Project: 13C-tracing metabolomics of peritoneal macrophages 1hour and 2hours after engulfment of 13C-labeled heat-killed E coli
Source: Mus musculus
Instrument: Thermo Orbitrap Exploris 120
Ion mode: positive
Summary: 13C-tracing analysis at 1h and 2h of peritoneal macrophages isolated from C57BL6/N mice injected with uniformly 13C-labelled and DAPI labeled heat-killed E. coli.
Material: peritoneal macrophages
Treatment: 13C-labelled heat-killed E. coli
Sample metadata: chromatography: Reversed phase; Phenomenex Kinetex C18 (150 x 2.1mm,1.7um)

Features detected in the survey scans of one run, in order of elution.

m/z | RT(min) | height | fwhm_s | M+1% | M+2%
701.789 | 1.70 | 6.0e4 | 2 | - | -
830.926 | 1.70 | 5.9e4 | 1 | - | -
78.946 | 1.70 | 5.9e4 | 1 | - | -
754.063 | 1.70 | 5.9e4 | 1 | 143 | -
699.645 | 1.70 | 5.8e4 | 1 | - | -
823.260 | 1.70 | 5.5e4 | 1 | 177 | -
578.051 | 1.70 | 5.2e4 | 1 | - | -
565.799 | 1.70 | 5.2e4 | 1 | - | -
782.407 | 1.70 | 5.0e4 | 1 | - | -
705.511 | 1.70 | 4.9e4 | 1 | - | -
820.589 | 1.70 | 4.8e4 | 1 | 174 | -
826.093 | 1.70 | 4.6e4 | 2 | - | -
948.290 | 1.70 | 4.5e4 | 1 | - | -
706.082 | 1.70 | 1.9e5 | 1 | - | -
706.226 | 1.70 | 1.4e5 | 1 | - | -
705.940 | 1.70 | 1.2e5 | 2 | - | -
706.368 | 1.70 | 1.0e5 | 1 | - | -
707.652 | 1.70 | 8.9e4 | 2 | - | -
716.512 | 1.70 | 8.7e4 | 1 | - | -
618.074 | 1.70 | 8.7e4 | 1 | - | -
617.948 | 1.70 | 7.7e4 | 1 | - | -
617.822 | 1.70 | 7.5e4 | 1 | 47 | -
716.226 | 1.70 | 7.5e4 | 1 | - | -
252.677 | 1.70 | 7.4e4 | 1 | - | -
825.429 | 1.70 | 6.8e4 | 2 | 64 | -
701.931 | 1.70 | 6.8e4 | 1 | - | -
708.222 | 1.70 | 6.7e4 | 1 | - | -
707.938 | 1.70 | 6.7e4 | 1 | - | -
708.080 | 1.70 | 6.7e4 | 1 | - | -
716.368 | 1.70 | 6.6e4 | 2 | - | -
706.513 | 1.70 | 6.6e4 | 1 | - | -
712.652 | 1.70 | 6.3e4 | 1 | - | -
716.798 | 1.70 | 6.0e4 | 1 | - | -
712.940 | 1.70 | 5.8e4 | 1 | 48 | -
670.921 | 1.70 | 5.5e4 | 1 | - | -
708.366 | 1.70 | 5.3e4 | 1 | - | -
712.796 | 1.70 | 5.2e4 | 1 | 54 | 98
790.912 | 1.70 | 4.7e4 | 1 | - | -
708.509 | 1.70 | 4.5e4 | 1 | - | -
835.429 | 1.70 | 4.4e4 | 2 | - | -
585.306 | 1.70 | 3.9e4 | 1 | - | -
716.940 | 1.70 | 3.7e4 | 1 | - | -
588.121 | 1.70 | 1.7e5 | 1 | - | -
705.343 | 1.70 | 1.2e5 | 1 | - | -
565.678 | 1.70 | 6.7e4 | 1 | 75 | -
519.503 | 1.70 | 5.8e4 | 1 | - | -
399.206 | 1.71 | 1.0e5 | 1 | - | -
705.745 | 1.71 | 8.3e4 | 1 | - | -
565.603 | 1.71 | 1.4e5 | 1 | - | -
292.192 | 1.71 | 9.0e4 | 1 | - | -
445.442 | 1.71 | 7.6e4 | 1 | - | -
556.551 | 1.71 | 7.1e4 | 1 | - | -
519.252 | 1.71 | 4.4e4 | 1 | - | -
294.861 | 1.72 | 6.5e5 | 1 | 49 | -
82.537 | 1.72 | 4.5e5 | 10 | - | -
441.788 | 1.72 | 1.9e5 | 1 | 61 | -
97.515 | 1.72 | 1.9e5 | 3 | - | -
719.366 | 1.72 | 1.2e5 | 1 | - | -
460.496 | 1.72 | 9.8e4 | 1 | - | -
556.801 | 1.72 | 8.7e4 | 1 | - | -
83.038 | 1.72 | 6.2e4 | 1 | - | -
445.642 | 1.72 | 5.8e4 | 1 | - | -
110.542 | 1.72 | 5.6e4 | 1 | - | -
581.814 | 1.72 | 5.4e4 | 1 | - | -
186.956 | 1.72 | 4.3e5 | 6 | - | -
283.175 | 1.72 | 3.3e5 | 1 | - | -
231.170 | 1.72 | 3.0e5 | 1 | - | -
141.114 | 1.72 | 2.4e5 | 3 | - | -
176.972 | 1.72 | 2.3e5 | 3 | - | -
150.128 | 1.72 | 2.1e5 | 3 | - | -
153.139 | 1.72 | 1.8e5 | 2 | - | -
200.972 | 1.72 | 1.7e5 | 3 | - | -
159.969 | 1.72 | 1.6e5 | 3 | - | -
305.157 | 1.72 | 1.5e5 | 1 | - | -
237.123 | 1.72 | 1.5e5 | 1 | - | -
125.986 | 1.72 | 1.5e5 | 3 | - | -
130.967 | 1.72 | 1.2e5 | 2 | - | -
343.211 | 1.72 | 1.1e5 | 2 | - | -
99.081 | 1.72 | 1.1e5 | 1 | - | -
154.967 | 1.72 | 9.9e4 | 2 | - | -
599.305 | 1.72 | 8.7e4 | 1 | - | -
718.964 | 1.72 | 8.7e4 | 1 | - | -
80.050 | 1.72 | 8.0e4 | 2 | - | -
156.966 | 1.72 | 7.3e4 | 1 | - | -
148.977 | 1.72 | 6.7e4 | 2 | - | -
143.997 | 1.72 | 6.0e4 | 1 | - | -
101.509 | 1.72 | 5.8e4 | 1 | - | -
121.065 | 1.72 | 5.6e4 | 1 | - | -
151.035 | 1.72 | 5.1e4 | 1 | - | -
735.371 | 1.72 | 4.9e4 | 1 | - | -
300.199 | 1.73 | 4.8e5 | 1 | 41 | -
158.003 | 1.73 | 2.0e5 | 3 | - | -
169.977 | 1.73 | 1.2e5 | 2 | - | -
128.951 | 1.73 | 1.1e5 | 2 | - | -
599.391 | 1.73 | 9.6e4 | 1 | - | -
271.845 | 1.73 | 8.2e4 | 1 | - | -
89.008 | 1.73 | 7.8e4 | 1 | - | -
404.236 | 1.73 | 7.4e4 | 2 | - | -
102.536 | 1.73 | 7.4e4 | 2 | - | -
83.536 | 1.73 | 7.3e4 | 2 | - | -
